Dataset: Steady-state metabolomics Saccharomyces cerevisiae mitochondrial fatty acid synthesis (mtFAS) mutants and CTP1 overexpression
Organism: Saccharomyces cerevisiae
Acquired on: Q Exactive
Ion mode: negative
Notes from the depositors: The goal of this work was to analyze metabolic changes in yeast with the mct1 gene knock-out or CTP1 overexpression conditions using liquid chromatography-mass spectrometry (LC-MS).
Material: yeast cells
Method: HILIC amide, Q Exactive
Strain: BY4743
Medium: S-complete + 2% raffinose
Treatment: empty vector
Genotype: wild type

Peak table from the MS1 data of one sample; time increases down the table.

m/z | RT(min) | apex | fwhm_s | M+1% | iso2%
105.020 | 7.77 | 3.4e6 | 2 | - | -
199.038 | 7.77 | 1.6e7 | 1 | 6 | -
308.099 | 7.77 | 8.9e6 | 1 | 13 | -
187.109 | 7.77 | 8.8e6 | 1 | 10 | -
116.929 | 7.77 | 7.4e6 | 1 | - | -
143.035 | 7.77 | 6.9e6 | 2 | 8 | -
340.125 | 7.77 | 6.5e6 | 1 | 15 | 2
366.109 | 7.77 | 5.1e6 | 1 | - | -
119.035 | 7.77 | 3.7e6 | 2 | - | -
173.093 | 7.77 | 3.6e6 | 1 | - | -
131.035 | 7.77 | 3.4e6 | 2 | 9 | -
111.020 | 7.77 | 3.2e6 | 2 | - | -
161.046 | 7.78 | 7.4e6 | 2 | 8 | -
113.025 | 7.78 | 1.7e7 | 2 | 5 | 1
71.014 | 7.78 | 1.6e7 | 1 | 4 | -
75.009 | 7.78 | 4.9e6 | 1 | - | -
117.020 | 7.78 | 4.0e6 | 1 | - | -
83.025 | 7.78 | 4.0e6 | 1 | - | -
98.025 | 7.78 | 3.6e6 | 1 | - | -
85.004 | 7.78 | 3.0e6 | 2 | - | -
87.009 | 7.79 | 6.2e6 | 1 | - | -
101.025 | 7.81 | 1.0e7 | 2 | 5 | -
116.929 | 7.81 | 1.0e7 | 2 | - | -
161.046 | 7.81 | 9.5e6 | 1 | 7 | 5
143.035 | 7.81 | 8.7e6 | 2 | 7 | -
175.062 | 7.81 | 8.3e6 | 1 | 7 | -
85.030 | 7.81 | 7.4e6 | 2 | - | -
360.130 | 7.81 | 6.7e6 | 1 | 18 | -
148.044 | 7.81 | 6.5e6 | 2 | 10 | -
111.020 | 7.81 | 5.9e6 | 1 | 3 | -
119.035 | 7.81 | 4.6e6 | 1 | - | -
131.035 | 7.81 | 4.3e6 | 1 | - | -
105.020 | 7.81 | 3.9e6 | 1 | - | -
87.009 | 7.82 | 6.8e6 | 1 | - | -
75.009 | 7.82 | 5.3e6 | 1 | - | -
117.020 | 7.82 | 4.7e6 | 1 | 6 | 22
98.025 | 7.82 | 4.5e6 | 1 | 4 | -
83.025 | 7.82 | 4.5e6 | 1 | - | -
113.025 | 7.84 | 8.0e6 | 1 | - | -
101.025 | 7.84 | 5.1e6 | 1 | - | -
367.105 | 7.84 | 4.1e6 | 1 | - | -
143.035 | 7.84 | 3.9e6 | 1 | - | -
116.929 | 7.84 | 3.6e6 | 1 | - | -
179.056 | 7.84 | 3.2e6 | 1 | 9 | -
128.036 | 7.87 | 1.4e7 | 1 | 5 | -
130.088 | 7.87 | 1.4e7 | 2 | 6 | -
179.056 | 7.87 | 1.3e7 | 1 | - | -
89.025 | 7.87 | 1.2e7 | 1 | 4 | 12
215.033 | 7.87 | 1.2e7 | 2 | 7 | 32
113.025 | 7.87 | 9.9e6 | 1 | 6 | -
71.014 | 7.87 | 8.4e6 | 1 | 4 | -
111.020 | 7.87 | 6.0e6 | 1 | 4 | -
101.025 | 7.87 | 6.0e6 | 1 | - | -
360.130 | 7.87 | 5.9e6 | 2 | 16 | -
161.046 | 7.87 | 5.0e6 | 1 | 6 | -
87.009 | 7.87 | 4.3e6 | 1 | - | -
143.035 | 7.87 | 4.2e6 | 1 | 7 | -
85.030 | 7.87 | 3.7e6 | 1 | - | -
75.009 | 7.87 | 3.0e6 | 1 | - | -
175.061 | 7.88 | 1.1e7 | 2 | 8 | -
366.109 | 7.88 | 1.0e7 | 2 | - | -
116.929 | 7.88 | 9.3e6 | 2 | - | -
278.981 | 7.88 | 7.7e6 | 2 | 7 | -
399.096 | 7.88 | 4.9e6 | 3 | - | -
242.960 | 7.88 | 3.8e6 | 2 | - | -
265.044 | 7.88 | 3.7e6 | 2 | 8 | -
134.895 | 7.88 | 3.5e6 | 2 | - | -
383.123 | 7.88 | 3.3e6 | 3 | - | -
187.109 | 7.88 | 3.3e6 | 2 | 9 | -
187.073 | 7.88 | 3.0e6 | 2 | - | -
128.036 | 7.90 | 1.0e7 | 2 | - | -
113.025 | 7.90 | 6.6e6 | 1 | - | -
71.014 | 7.90 | 5.6e6 | 1 | - | -
101.025 | 7.90 | 4.7e6 | 1 | - | -
111.020 | 7.90 | 4.5e6 | 1 | - | -
143.035 | 7.90 | 3.2e6 | 1 | - | -
87.009 | 7.90 | 3.0e6 | 2 | - | -
179.056 | 7.90 | 1.0e7 | 1 | 9 | -
89.025 | 7.90 | 8.8e6 | 1 | - | -
161.046 | 7.90 | 4.1e6 | 1 | - | -
196.062 | 7.91 | 4.7e6 | 2 | - | -
83.025 | 7.91 | 3.4e6 | 2 | - | -
98.025 | 7.91 | 3.1e6 | 2 | - | -
75.009 | 7.91 | 3.0e6 | 2 | - | -
179.056 | 7.94 | 6.0e6 | 1 | - | -
113.025 | 7.94 | 4.4e6 | 1 | - | -
71.014 | 7.94 | 3.6e6 | 1 | - | -
83.025 | 7.94 | 3.3e6 | 1 | - | -
111.020 | 7.94 | 3.1e6 | 2 | - | -
98.025 | 7.94 | 3.0e6 | 1 | - | -
175.061 | 7.94 | 8.0e6 | 2 | - | -
366.109 | 7.94 | 6.1e6 | 1 | - | -
196.062 | 7.95 | 6.4e6 | 3 | 10 | -
383.122 | 7.98 | 1.0e7 | 2 | - | -
400.100 | 7.98 | 3.3e6 | 2 | - | -
93.035 | 7.98 | 3.0e6 | 3 | - | -
196.073 | 7.98 | 1.0e7 | 2 | 10 | -
116.929 | 7.98 | 9.6e6 | 2 | - | -
179.056 | 7.98 | 9.1e6 | 2 | - | -
128.036 | 7.98 | 8.6e6 | 2 | 6 | -
89.025 | 7.98 | 7.5e6 | 1 | - | -
111.020 | 7.98 | 7.0e6 | 2 | 5 | -
187.073 | 7.98 | 6.0e6 | 3 | 5 | 3
215.033 | 7.98 | 5.7e6 | 2 | - | -
366.109 | 7.98 | 5.4e6 | 1 | - | -
249.981 | 7.98 | 5.0e6 | 2 | - | -
278.981 | 7.98 | 5.0e6 | 1 | - | -
134.895 | 7.98 | 4.6e6 | 1 | - | -
265.044 | 7.98 | 4.5e6 | 2 | 13 | -
279.992 | 7.98 | 4.4e6 | 2 | 12 | -
113.025 | 7.98 | 4.2e6 | 2 | 7 | -
360.130 | 7.98 | 4.0e6 | 3 | 17 | -
71.014 | 7.98 | 3.7e6 | 2 | - | -
101.025 | 7.98 | 3.0e6 | 2 | - | -
161.046 | 7.98 | 3.0e6 | 2 | 6 | -
217.991 | 7.98 | 2.9e6 | 1 | - | -
119.051 | 8.00 | 1.2e7 | 1 | 11 | 6
399.096 | 8.00 | 1.7e7 | 1 | - | -
89.025 | 8.02 | 3.2e6 | 2 | - | -
111.020 | 8.02 | 2.9e6 | 2 | - | -
367.105 | 8.03 | 1.7e7 | 2 | 12 | 2
399.097 | 8.03 | 1.2e7 | 2 | 18 | -
267.146 | 8.03 | 7.3e6 | 2 | 13 | -
383.122 | 8.03 | 6.7e6 | 2 | 18 | -
116.929 | 8.03 | 5.1e6 | 2 | - | -
366.109 | 8.03 | 4.4e6 | 2 | - | -
119.051 | 8.03 | 3.2e6 | 1 | - | -
249.981 | 8.03 | 2.9e6 | 2 | - | -
196.073 | 8.04 | 7.9e6 | 3 | 9 | 4
179.056 | 8.04 | 3.7e6 | 2 | - | -
175.061 | 8.06 | 1.3e7 | 3 | - | -
181.070 | 8.06 | 1.0e7 | 1 | - | -
117.075 | 8.06 | 9.3e6 | 1 | 2 | -
91.030 | 8.06 | 6.1e6 | 1 | - | -
83.025 | 8.06 | 6.0e6 | 1 | - | -
132.057 | 8.06 | 4.4e6 | 1 | - | -
98.025 | 8.06 | 4.3e6 | 1 | - | -
134.036 | 8.06 | 3.6e6 | 1 | - | -
148.052 | 8.06 | 3.5e6 | 1 | - | -
122.036 | 8.06 | 3.5e6 | 1 | - | -
144.067 | 8.06 | 3.0e6 | 1 | - | -
107.026 | 8.06 | 2.9e6 | 1 | - | -
399.099 | 8.08 | 1.1e7 | 2 | 16 | -
267.146 | 8.08 | 4.7e6 | 2 | - | -
367.105 | 8.09 | 1.2e7 | 2 | - | -
116.929 | 8.09 | 1.0e7 | 1 | - | -
305.045 | 8.09 | 5.3e6 | 2 | - | -
295.998 | 8.09 | 5.0e6 | 1 | - | -
113.061 | 8.09 | 3.5e6 | 1 | - | -
154.062 | 8.09 | 3.3e6 | 2 | - | -
192.034 | 8.09 | 3.3e6 | 2 | - | -
135.030 | 8.10 | 5.0e6 | 3 | - | -
83.025 | 8.11 | 5.9e6 | 2 | - | -
91.030 | 8.11 | 5.0e6 | 2 | - | -
132.057 | 8.11 | 3.9e6 | 2 | - | -
130.088 | 8.13 | 1.2e7 | 6 | - | -
144.067 | 8.13 | 3.8e6 | 1 | - | -
180.072 | 8.13 | 3.0e6 | 3 | - | -
98.025 | 8.13 | 3.0e6 | 3 | - | -
134.895 | 8.13 | 1.3e7 | 1 | - | -
117.075 | 8.13 | 1.1e7 | 1 | 8 | -
135.030 | 8.13 | 7.5e6 | 1 | - | -
121.030 | 8.13 | 4.8e6 | 5 | - | -
136.892 | 8.13 | 4.3e6 | 1 | - | -
116.929 | 8.13 | 4.1e6 | 1 | - | -
367.105 | 8.13 | 3.4e6 | 1 | 14 | -
130.088 | 8.17 | 9.7e6 | 3 | - | -
135.030 | 8.17 | 3.4e6 | 1 | - | -
241.012 | 8.17 | 2.9e6 | 1 | 6 | -
114.056 | 8.18 | 8.2e6 | 1 | - | -
181.072 | 8.18 | 7.9e6 | 2 | - | -
135.030 | 8.18 | 5.3e6 | 1 | - | -
116.929 | 8.18 | 5.0e6 | 2 | - | -
85.004 | 8.18 | 4.1e6 | 2 | - | -
129.050 | 8.18 | 3.5e6 | 2 | 7 | -
134.895 | 8.21 | 1.1e7 | 1 | - | -
136.892 | 8.21 | 3.3e6 | 1 | - | -
369.121 | 8.21 | 3.1e6 | 1 | - | -
129.050 | 8.22 | 4.0e6 | 1 | 6 | 12
116.929 | 8.22 | 3.6e6 | 1 | - | -
181.072 | 8.22 | 1.2e7 | 1 | - | -
83.025 | 8.23 | 3.6e6 | 1 | - | -
85.004 | 8.24 | 4.1e6 | 3 | - | -
134.895 | 8.24 | 9.1e6 | 1 | - | -
116.929 | 8.24 | 3.8e6 | 2 | - | -
142.051 | 8.24 | 3.0e6 | 1 | - | -
136.892 | 8.24 | 3.0e6 | 1 | - | -
180.067 | 8.25 | 1.7e7 | 2 | - | -
181.072 | 8.25 | 1.1e7 | 2 | - | -
129.050 | 8.25 | 3.7e6 | 2 | 5 | 7
369.121 | 8.25 | 3.0e6 | 1 | 12 | -
217.048 | 8.28 | 4.5e6 | 2 | - | -
116.929 | 8.28 | 4.2e6 | 2 | - | -
135.030 | 8.28 | 3.9e6 | 2 | - | -
180.067 | 8.29 | 1.2e7 | 3 | - | -
181.072 | 8.31 | 1.7e7 | 3 | - | -
142.051 | 8.31 | 9.5e6 | 2 | 8 | -
229.048 | 8.32 | 3.2e6 | 2 | - | -
83.025 | 8.35 | 3.1e6 | 1 | - | -
134.895 | 8.36 | 1.5e7 | 1 | - | -
